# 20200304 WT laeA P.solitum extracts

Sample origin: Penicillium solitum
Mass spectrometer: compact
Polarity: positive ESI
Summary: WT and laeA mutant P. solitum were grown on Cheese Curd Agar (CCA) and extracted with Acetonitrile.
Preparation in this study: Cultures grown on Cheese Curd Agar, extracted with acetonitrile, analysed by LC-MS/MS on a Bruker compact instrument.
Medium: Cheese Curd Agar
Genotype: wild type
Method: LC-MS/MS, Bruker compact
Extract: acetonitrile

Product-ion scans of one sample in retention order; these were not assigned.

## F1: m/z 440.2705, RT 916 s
<100.074, 29> <115.076, 30> <117.002, 27> <146.055, 27> <158.009, 44> <158.098, 28> <160.001, 35> <165.027, 29> <168.000, 29> <172.002, 31>
<172.026, 32> <174.019, 90> <179.065, 61> <184.029, 58> <187.029, 34> <188.044, 26> <195.067, 27> <199.041, 44> <200.978, 27> <202.032, 32>
<240.097, 37> <291.217, 29> <301.136, 38> <315.115, 39> <329.102, 48> <331.115, 82> <438.205, 100> <438.274, 32>

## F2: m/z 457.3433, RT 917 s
<118.970, 26> <129.991, 17> <138.117, 18> <148.983, 22> <165.021, 17> <167.094, 17> <170.959, 20> <181.106, 17> <200.205, 34> <227.197, 27>
<259.162, 18> <279.217, 20> <283.256, 31> <284.263, 20> <288.165, 18> <302.241, 100> <315.123, 25> <320.249, 43> <324.253, 22> <331.106, 18>
<332.211, 20> <335.108, 23> <370.249, 18> <383.165, 19> <455.203, 27> <455.292, 36> <455.358, 93> <455.395, 49>

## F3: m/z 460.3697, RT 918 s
<119.087, 6> <120.983, 7> <127.112, 5> <170.053, 5> <183.098, 5> <184.882, 7> <188.930, 6> <189.009, 5> <206.977, 5> <210.123, 7>
<231.113, 5> <234.911, 5> <302.240, 17> <303.243, 7> <307.231, 5> <318.242, 5> <320.254, 6> <324.209, 9> <334.234, 6> <337.231, 6>
<345.206, 5> <347.107, 5> <395.311, 5> <417.189, 6> <457.285, 6> <457.353, 7> <458.272, 9> <458.353, 100>

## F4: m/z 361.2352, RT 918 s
<116.050, 8> <119.086, 12> <120.088, 6> <127.029, 6> <129.985, 14> <137.135, 7> <142.963, 6> <146.095, 7> <150.082, 5> <158.965, 15>
<161.023, 6> <163.142, 7> <172.108, 6> <181.024, 8> <201.045, 7> <219.178, 6> <222.998, 5> <226.941, 6> <228.229, 5> <246.208, 7>
<249.107, 14> <252.162, 6> <268.301, 36> <269.303, 5> <303.246, 9> <324.378, 6> <332.198, 7> <361.231, 100>

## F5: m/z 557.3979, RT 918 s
<99.117, 2> <118.971, 2> <127.153, 2> <133.087, 9> <134.999, 2> <158.960, 4> <161.134, 2> <174.130, 2> <177.112, 4> <184.893, 3>
<197.969, 2> <209.101, 3> <245.084, 2> <262.215, 2> <273.031, 2> <279.234, 2> <312.995, 2> <318.247, 2> <322.983, 2> <323.145, 2>
<357.232, 2> <369.345, 2> <371.164, 2> <399.298, 3> <459.332, 2> <555.420, 42> <555.554, 2> <557.403, 100>

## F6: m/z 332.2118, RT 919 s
<98.055, 14> <100.075, 12> <106.087, 9> <119.085, 100> <120.095, 12> <123.117, 9> <124.998, 9> <129.987, 42> <133.993, 8> <158.099, 13>
<163.114, 17> <180.105, 12> <183.021, 10> <185.149, 16> <193.046, 16> <194.149, 14> <195.120, 10> <210.968, 17> <215.132, 10> <222.124, 11>
<240.265, 21> <273.162, 11> <301.173, 45> <303.123, 10> <315.177, 12> <316.198, 16> <330.234, 18> <330.339, 41>

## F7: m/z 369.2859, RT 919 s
<95.084, 15> <111.044, 12> <116.079, 13> <129.987, 22> <144.133, 15> <150.996, 14> <154.050, 12> <157.089, 12> <161.128, 13> <163.039, 12>
<177.042, 12> <187.107, 12> <189.059, 14> <196.167, 14> <203.082, 12> <223.890, 13> <232.090, 33> <232.978, 13> <252.259, 12> <256.268, 12>
<282.274, 13> <283.264, 59> <294.229, 15> <311.219, 13> <324.326, 100> <324.380, 14> <325.325, 59> <341.202, 15>

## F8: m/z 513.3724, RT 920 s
<95.087, 2> <99.117, 2> <116.053, 2> <132.986, 2> <133.086, 4> <172.116, 5> <173.123, 3> <175.117, 2> <191.029, 2> <205.040, 2>
<230.226, 2> <256.268, 5> <256.963, 2> <257.299, 2> <262.856, 3> <283.259, 7> <286.028, 2> <311.286, 3> <339.113, 2> <408.771, 2>
<426.237, 2> <467.366, 2> <511.261, 2> <511.290, 2> <511.340, 2> <511.398, 56> <511.504, 2> <513.377, 100>

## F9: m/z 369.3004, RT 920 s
<95.084, 14> <97.102, 14> <98.112, 9> <102.956, 10> <103.073, 10> <104.990, 8> <105.068, 10> <107.086, 10> <107.965, 9> <109.097, 7>
<124.081, 9> <130.950, 8> <133.018, 10> <135.006, 13> <149.020, 8> <161.113, 8> <208.927, 7> <225.176, 8> <231.027, 8> <269.275, 7>
<285.066, 8> <312.197, 8> <313.158, 8> <324.325, 100> <324.398, 12> <325.324, 13> <347.126, 8> <369.301, 79>

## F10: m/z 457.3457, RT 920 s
<118.968, 1> <119.083, 1> <129.993, 1> <146.999, 1> <163.040, 1> <167.102, 1> <174.015, 1> <210.118, 1> <212.992, 1> <246.143, 1>
<250.162, 1> <283.271, 1> <294.194, 1> <303.030, 1> <313.211, 1> <320.255, 4> <320.299, 1> <323.136, 1> <323.262, 1> <331.113, 1>
<344.177, 1> <348.126, 1> <353.273, 1> <375.199, 1> <455.377, 2> <455.414, 1> <455.491, 1> <457.350, 100>

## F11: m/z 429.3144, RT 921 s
<226.949, 1> <301.140, 2> <302.138, 1> <315.116, 1> <320.259, 1> <321.254, 1> <427.247, 12> <429.318, 100>

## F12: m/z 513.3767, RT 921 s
<116.054, 5> <133.084, 9> <134.998, 5> <147.076, 4> <163.076, 4> <177.114, 4> <177.147, 3> <184.896, 4> <189.049, 3> <198.987, 3>
<217.103, 3> <256.264, 9> <257.265, 5> <267.832, 3> <268.266, 4> <283.258, 5> <311.301, 4> <318.247, 6> <323.123, 4> <425.230, 5>
<439.217, 6> <439.274, 4> <440.407, 4> <495.213, 3> <510.549, 3> <510.807, 4> <511.396, 72> <513.376, 100>

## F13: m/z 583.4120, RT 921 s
<581.366, 100> <583.413, 57>

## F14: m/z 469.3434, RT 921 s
<116.053, 19> <118.968, 4> <129.989, 8> <133.082, 4> <158.008, 3> <163.016, 3> <172.114, 31> <172.162, 3> <173.074, 3> <190.008, 3>
<197.971, 6> <208.073, 4> <334.233, 6> <423.341, 3> <467.372, 100> <467.493, 3> <467.816, 3>

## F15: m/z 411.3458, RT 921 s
<97.102, 6> <122.068, 4> <122.988, 4> <127.164, 5> <129.987, 6> <142.935, 3> <146.067, 5> <163.113, 4> <168.112, 5> <187.097, 4>
<204.095, 4> <204.979, 4> <207.953, 4> <236.986, 6> <262.997, 6> <274.138, 4> <276.273, 6> <298.225, 6> <299.219, 9> <309.136, 4>
<341.198, 5> <343.214, 4> <346.203, 4> <352.324, 4> <353.202, 4> <371.186, 5> <393.235, 4> <411.342, 100>

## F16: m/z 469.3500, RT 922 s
<116.054, 11> <129.989, 6> <133.084, 3> <172.115, 27> <173.112, 3> <177.127, 2> <286.037, 2> <287.047, 2> <329.095, 2> <334.226, 3>
<383.143, 2> <467.253, 2> <467.372, 55> <467.543, 3> <469.349, 100>

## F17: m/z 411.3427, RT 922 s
<103.013, 4> <129.983, 3> <131.002, 3> <155.112, 4> <171.070, 3> <179.021, 3> <184.982, 3> <193.982, 3> <197.968, 3> <204.060, 3>
<208.123, 3> <217.042, 8> <218.084, 3> <223.170, 5> <226.130, 4> <233.075, 3> <275.066, 4> <277.986, 3> <288.166, 5> <297.139, 3>
<298.213, 13> <329.162, 3> <341.262, 3> <353.105, 4> <353.165, 3> <367.126, 3> <409.241, 3> <411.341, 100>

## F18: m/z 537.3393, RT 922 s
<129.987, 1> <135.006, 1> <156.072, 1> <197.971, 1> <204.921, 1> <291.951, 1> <301.165, 1> <318.803, 1> <359.224, 1> <363.799, 1>
<367.115, 1> <381.806, 1> <408.785, 1> <420.132, 1> <426.789, 1> <535.263, 1> <535.306, 2> <535.346, 1> <535.464, 1> <537.341, 100>

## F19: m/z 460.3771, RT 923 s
<119.092, 4> <120.088, 4> <129.991, 5> <149.138, 3> <182.073, 4> <190.048, 3> <255.076, 3> <278.110, 4> <293.139, 3> <302.246, 15>
<303.242, 6> <333.192, 3> <351.210, 3> <457.348, 8> <457.401, 4> <458.223, 3> <458.294, 15> <458.352, 100>

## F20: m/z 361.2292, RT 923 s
<104.992, 6> <109.103, 13> <113.007, 7> <119.086, 27> <142.953, 8> <156.996, 7> <158.961, 18> <165.011, 5> <169.030, 7> <174.129, 6>
<195.053, 8> <199.011, 8> <211.013, 7> <236.934, 11> <249.114, 8> <250.171, 11> <268.294, 15> <272.150, 6> <276.189, 6> <291.142, 6>
<297.195, 6> <303.141, 7> <303.323, 7> <320.315, 8> <342.299, 6> <343.151, 8> <359.219, 9> <361.231, 100>

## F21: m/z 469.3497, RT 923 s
<107.968, 4> <116.053, 33> <117.054, 5> <128.144, 3> <129.987, 5> <133.089, 5> <137.095, 3> <172.118, 28> <173.121, 6> <227.029, 3>
<268.035, 4> <425.236, 6> <467.224, 5> <467.373, 100> <469.356, 72>

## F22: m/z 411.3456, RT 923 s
<100.076, 5> <107.965, 7> <110.977, 5> <112.997, 6> <119.973, 5> <124.114, 5> <149.023, 5> <156.994, 4> <170.955, 5> <179.101, 5>
<180.995, 6> <181.173, 5> <195.037, 4> <208.956, 7> <213.107, 5> <248.070, 6> <248.956, 5> <298.210, 9> <301.053, 5> <333.147, 5>
<341.268, 5> <343.216, 5> <345.169, 6> <346.259, 5> <350.236, 5> <361.161, 5> <409.282, 6> <411.346, 100>

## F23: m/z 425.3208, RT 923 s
<112.956, 7> <116.055, 7> <130.003, 8> <130.168, 7> <167.103, 10> <183.994, 6> <186.027, 7> <189.013, 19> <191.004, 7> <200.035, 10>
<204.061, 6> <205.116, 8> <218.070, 9> <223.047, 10> <245.117, 6> <296.130, 6> <301.139, 27> <302.147, 11> <303.162, 7> <315.127, 15>
<318.239, 18> <320.252, 14> <344.292, 7> <357.148, 6> <369.314, 8> <423.206, 9> <423.342, 85> <425.327, 100>

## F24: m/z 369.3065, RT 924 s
<105.077, 11> <111.121, 10> <115.962, 10> <127.111, 11> <129.989, 32> <135.143, 15> <136.961, 11> <149.118, 15> <162.990, 10> <170.969, 11>
<172.112, 13> <188.983, 11> <192.947, 11> <193.041, 11> <211.016, 15> <222.192, 11> <232.091, 33> <246.197, 11> <253.171, 12> <283.266, 18>
<310.170, 13> <311.282, 15> <324.325, 100> <325.332, 31> <341.193, 10> <353.175, 11> <367.239, 11> <367.290, 11>

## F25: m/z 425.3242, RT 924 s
<119.090, 4> <127.118, 5> <133.096, 7> <144.024, 4> <165.117, 4> <167.101, 6> <170.999, 5> <184.021, 7> <189.013, 7> <195.120, 4>
<232.095, 10> <258.027, 7> <258.055, 6> <270.887, 5> <290.208, 6> <296.094, 5> <297.049, 5> <301.153, 12> <302.142, 6> <315.115, 14>
<316.222, 4> <318.237, 15> <319.246, 5> <320.259, 5> <321.267, 4> <341.198, 4> <423.350, 54> <425.325, 100>

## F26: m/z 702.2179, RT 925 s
<147.063, 6> <149.047, 7> <207.032, 11> <221.078, 6> <223.065, 39> <224.061, 9> <225.046, 16> <239.090, 5> <266.994, 11> <281.054, 28>
<285.008, 19> <285.057, 8> <297.088, 8> <299.061, 34> <300.068, 8> <301.066, 7> <341.018, 31> <355.069, 100> <356.070, 24> <357.072, 31>
<358.069, 10> <359.031, 25> <360.022, 13> <361.023, 6> <371.106, 20> <371.140, 7> <372.098, 9> <429.088, 21>

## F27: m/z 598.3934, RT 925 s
<133.083, 6> <143.010, 5> <149.001, 6> <166.092, 7> <175.975, 7> <193.003, 5> <197.977, 7> <207.027, 5> <218.114, 7> <236.982, 9>
<259.130, 6> <267.103, 7> <281.008, 5> <303.116, 6> <318.237, 7> <319.277, 5> <402.318, 5> <467.270, 6> <531.391, 9> <553.403, 5>
<556.344, 6> <582.409, 5> <594.387, 5> <595.381, 10> <595.499, 5> <596.379, 22> <596.460, 10> <598.395, 100>

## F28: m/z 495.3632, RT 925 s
<493.314, 100> <495.365, 70>

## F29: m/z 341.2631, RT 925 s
<95.089, 100> <97.065, 34> <97.100, 70> <98.105, 67> <99.078, 37> <100.077, 73> <107.085, 47> <107.967, 41> <111.117, 36> <114.088, 38>
<121.099, 55> <122.109, 32> <129.120, 33> <129.988, 52> <135.116, 53> <142.009, 37> <150.136, 62> <153.162, 37> <161.021, 32> <172.173, 37>
<174.074, 41> <178.006, 38> <183.221, 33> <204.066, 37> <216.180, 35> <232.096, 34> <280.293, 32> <330.173, 38>

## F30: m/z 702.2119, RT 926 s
<117.090, 9> <158.961, 12> <207.033, 11> <223.060, 31> <225.046, 16> <266.995, 14> <271.931, 10> <281.049, 30> <282.052, 14> <285.014, 14>
<297.085, 16> <299.063, 40> <300.067, 13> <301.067, 15> <341.023, 29> <342.005, 10> <355.070, 100> <355.148, 10> <356.067, 57> <356.136, 10>
<357.075, 25> <359.025, 43> <371.104, 45> <371.133, 13> <373.100, 10> <429.100, 15> <429.154, 10> <430.085, 14>

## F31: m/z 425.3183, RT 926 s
<119.088, 43> <127.110, 15> <135.002, 14> <144.850, 14> <148.981, 12> <151.095, 13> <155.965, 12> <162.997, 14> <167.099, 16> <171.011, 19>
<182.972, 16> <189.016, 23> <209.074, 13> <241.108, 17> <247.097, 13> <256.198, 12> <258.051, 13> <281.130, 16> <281.168, 16> <301.136, 47>
<315.121, 38> <318.243, 46> <319.180, 20> <319.244, 16> <320.269, 18> <327.174, 13> <423.261, 12> <423.339, 100>

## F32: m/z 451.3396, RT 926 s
<449.288, 100> <451.341, 28>

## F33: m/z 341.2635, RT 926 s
<95.082, 68> <95.094, 58> <96.083, 40> <97.104, 71> <98.110, 42> <98.984, 41> <111.080, 76> <112.091, 34> <112.121, 36> <115.079, 42>
<115.967, 34> <121.098, 100> <126.096, 37> <135.123, 49> <137.125, 42> <139.101, 44> <155.140, 57> <158.113, 42> <161.021, 37> <161.118, 36>
<186.217, 39> <193.051, 45> <204.064, 35> <213.027, 35> <254.088, 36> <255.286, 47> <273.174, 39> <318.088, 35>

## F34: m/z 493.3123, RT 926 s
<109.106, 1> <133.022, 1> <227.123, 1> <232.086, 1> <243.155, 1> <318.235, 1> <318.787, 1> <381.808, 1> <491.299, 1> <491.350, 2>
<493.313, 100>

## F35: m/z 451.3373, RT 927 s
<449.289, 100> <451.341, 29>

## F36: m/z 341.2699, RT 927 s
<95.088, 22> <96.085, 13> <97.073, 8> <97.101, 19> <98.099, 8> <100.074, 13> <100.095, 9> <107.973, 9> <109.099, 9> <111.081, 17>
<112.130, 11> <121.100, 9> <128.106, 13> <142.936, 8> <151.077, 10> <161.129, 8> <165.093, 9> <170.144, 8> <170.167, 9> <191.015, 9>
<209.053, 9> <227.054, 8> <229.017, 9> <257.265, 9> <282.056, 9> <283.291, 9> <339.281, 9> <341.270, 100>

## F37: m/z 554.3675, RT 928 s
<99.125, 6> <113.135, 8> <133.083, 20> <134.096, 6> <141.080, 5> <153.055, 5> <194.127, 5> <203.081, 6> <205.049, 5> <205.073, 5>
<213.113, 7> <232.083, 8> <234.000, 6> <235.109, 8> <261.106, 5> <287.051, 5> <320.251, 9> <376.228, 5> <410.217, 5> <429.810, 7>
<491.996, 5> <495.347, 7> <551.351, 13> <551.636, 5> <552.355, 34> <552.422, 9> <552.707, 5> <554.370, 100>

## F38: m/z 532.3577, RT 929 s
<119.061, 13> <121.066, 42> <129.994, 13> <133.086, 47> <134.095, 13> <147.079, 22> <172.137, 11> <208.151, 12> <209.118, 19> <233.191, 51>
<236.990, 12> <252.123, 14> <271.898, 12> <277.216, 42> <279.031, 12> <318.234, 38> <319.247, 12> <320.270, 12> <332.233, 13> <339.110, 20>
<359.207, 20> <361.801, 19> <529.395, 15> <530.265, 13> <530.347, 22> <530.406, 51> <530.501, 18> <532.365, 100>

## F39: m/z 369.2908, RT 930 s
<95.085, 14> <105.074, 15> <107.966, 21> <125.093, 17> <130.000, 20> <135.117, 15> <156.982, 15> <159.073, 22> <163.034, 15> <170.122, 15>
<191.144, 16> <194.115, 28> <209.144, 17> <229.084, 14> <232.080, 15> <246.106, 18> <251.184, 20> <253.010, 18> <283.088, 14> <283.265, 26>
<289.140, 14> <303.160, 16> <323.211, 17> <324.325, 100> <325.328, 37> <326.317, 25> <339.223, 27> <353.286, 18>

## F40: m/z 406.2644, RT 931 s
<98.034, 2> <105.076, 1> <111.040, 2> <112.050, 2> <119.082, 2> <129.990, 3> <142.060, 5> <147.117, 1> <155.073, 1> <171.064, 2>
<196.114, 6> <197.127, 1> <218.074, 2> <232.096, 2> <293.139, 11> <294.148, 3> <320.251, 3> <336.244, 2> <386.321, 1> <390.216, 1>
<391.313, 1> <404.238, 2> <404.340, 2> <406.260, 100>

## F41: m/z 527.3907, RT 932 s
<107.967, 5> <133.085, 4> <176.111, 5> <215.028, 4> <226.082, 5> <232.099, 8> <234.110, 4> <235.072, 4> <303.039, 4> <334.230, 5>
<336.255, 6> <352.243, 5> <357.219, 4> <360.139, 4> <362.268, 7> <396.136, 4> <401.283, 5> <411.259, 4> <439.199, 8> <439.248, 5>
<442.344, 5> <465.352, 10> <466.344, 12> <466.414, 7> <525.285, 12> <525.321, 8> <525.393, 19> <527.392, 100>

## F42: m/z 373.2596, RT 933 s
<109.099, 3> <121.081, 2> <135.011, 2> <151.120, 4> <151.965, 3> <158.113, 4> <160.982, 3> <171.004, 3> <198.140, 5> <217.101, 3>
<219.101, 3> <226.002, 3> <241.059, 2> <249.087, 2> <251.013, 2> <255.238, 3> <283.267, 8> <288.156, 2> <289.158, 4> <311.313, 2>
<313.114, 3> <318.097, 2> <331.191, 2> <332.215, 2> <371.195, 3> <371.240, 8> <371.295, 9> <373.255, 100>

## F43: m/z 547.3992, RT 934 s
<545.333, 5> <545.404, 100> <547.397, 16>

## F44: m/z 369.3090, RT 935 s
<109.101, 18> <121.063, 16> <158.097, 16> <199.961, 13> <232.095, 14> <283.265, 35> <324.326, 100> <325.333, 18>

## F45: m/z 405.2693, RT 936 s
<101.057, 21> <111.041, 35> <112.049, 39> <113.069, 26> <119.108, 32> <129.987, 23> <133.088, 25> <134.098, 22> <142.057, 89> <155.064, 49>
<171.078, 32> <196.111, 27> <204.057, 26> <256.267, 24> <261.149, 22> <284.269, 24> <292.134, 45> <293.135, 100> <320.258, 26> <334.235, 32>
<335.238, 28> <338.271, 33> <348.229, 22> <385.285, 24> <390.225, 32> <390.249, 27> <391.243, 48> <403.312, 27>

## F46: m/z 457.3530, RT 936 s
<123.075, 1> <127.114, 1> <138.999, 1> <167.062, 1> <175.014, 1> <181.088, 1> <200.212, 1> <210.994, 1> <219.955, 1> <297.179, 1>
<319.249, 1> <320.265, 2> <320.947, 1> <329.152, 1> <331.125, 1> <345.218, 1> <350.227, 1> <351.220, 1> <356.160, 1> <375.085, 1>
<375.226, 1> <386.160, 1> <409.138, 1> <411.204, 1> <417.934, 1> <455.307, 1> <455.372, 2> <457.350, 100>

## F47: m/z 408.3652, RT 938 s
<119.084, 7> <196.112, 11> <196.149, 3> <405.262, 3> <406.261, 100>

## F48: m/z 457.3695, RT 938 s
<118.970, 37> <119.085, 33> <181.094, 37> <189.017, 42> <313.169, 40> <320.259, 40> <331.111, 48> <455.329, 92> <455.363, 100>

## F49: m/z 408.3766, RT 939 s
<196.115, 11> <294.139, 3> <405.264, 7> <406.258, 100> <406.358, 4>

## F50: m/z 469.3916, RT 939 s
<113.136, 3> <116.053, 21> <133.088, 7> <172.117, 20> <173.116, 3> <177.109, 3> <270.241, 2> <279.899, 3> <361.252, 2> <467.370, 66>
<469.388, 100>

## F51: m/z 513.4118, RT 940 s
<97.104, 2> <99.116, 3> <116.050, 2> <133.087, 18> <134.086, 2> <147.082, 2> <167.108, 2> <177.114, 3> <283.285, 4> <315.111, 2>
<320.270, 5> <322.256, 2> <332.266, 2> <369.093, 3> <405.260, 4> <405.324, 2> <408.802, 2> <425.227, 3> <439.215, 5> <440.021, 2>
<440.229, 2> <485.304, 2> <495.201, 3> <511.238, 3> <511.292, 2> <511.401, 55> <511.506, 2> <513.412, 100>
